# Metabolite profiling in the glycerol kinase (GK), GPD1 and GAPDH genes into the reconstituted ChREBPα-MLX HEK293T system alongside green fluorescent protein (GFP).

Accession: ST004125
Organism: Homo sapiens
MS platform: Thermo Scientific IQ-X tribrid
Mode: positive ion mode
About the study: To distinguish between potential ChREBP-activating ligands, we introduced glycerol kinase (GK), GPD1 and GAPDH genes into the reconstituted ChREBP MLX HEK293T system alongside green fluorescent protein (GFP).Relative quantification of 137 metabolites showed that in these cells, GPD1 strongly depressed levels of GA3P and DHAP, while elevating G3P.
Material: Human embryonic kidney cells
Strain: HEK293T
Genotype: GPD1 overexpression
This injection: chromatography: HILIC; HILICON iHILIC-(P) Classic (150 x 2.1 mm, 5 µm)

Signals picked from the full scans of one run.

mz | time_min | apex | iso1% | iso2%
328.151 | 3.87 | 1.5e5 | - | -
373.209 | 3.87 | 1.5e5 | - | -
255.145 | 3.87 | 1.4e5 | - | -
100.076 | 3.87 | 1.3e5 | - | -
289.122 | 3.87 | 1.3e5 | - | -
142.086 | 3.87 | 1.2e5 | - | -
195.088 | 3.87 | 1.1e5 | - | -
189.087 | 3.87 | 1.1e5 | - | -
203.103 | 3.87 | 1.1e5 | - | -
359.193 | 3.87 | 6.7e4 | - | -
310.140 | 3.87 | 5.7e4 | - | -
222.080 | 3.87 | 5.1e4 | - | -
212.104 | 3.87 | 4.5e4 | - | -
159.121 | 3.87 | 4.4e4 | - | -
278.117 | 3.87 | 4.3e4 | - | -
314.171 | 3.87 | 4.1e4 | - | -
614.484 | 3.87 | 3.9e4 | - | -
347.193 | 3.87 | 3.6e4 | - | -
231.134 | 3.87 | 3.4e4 | - | -
163.133 | 3.87 | 3.3e4 | - | -
201.052 | 3.90 | 6.5e5 | - | -
142.063 | 3.90 | 4.0e5 | - | -
631.805 | 3.90 | 3.4e5 | - | -
115.069 | 3.90 | 2.9e5 | - | -
232.172 | 3.90 | 2.9e5 | - | -
290.135 | 3.90 | 2.8e5 | - | -
159.077 | 3.90 | 2.6e5 | - | -
160.043 | 3.90 | 1.3e5 | - | -
185.092 | 3.90 | 1.2e5 | - | -
169.061 | 3.90 | 1.0e5 | - | -
253.119 | 3.90 | 9.3e4 | - | -
305.135 | 3.90 | 8.7e4 | - | -
309.145 | 3.90 | 7.4e4 | - | -
443.215 | 3.90 | 5.8e4 | - | -
282.135 | 3.90 | 5.1e4 | - | -
160.133 | 3.90 | 4.2e4 | - | -
164.038 | 3.92 | 3.8e5 | - | -
400.220 | 3.92 | 2.2e5 | 23 | -
146.027 | 3.92 | 2.2e5 | - | -
130.050 | 3.92 | 1.0e5 | - | -
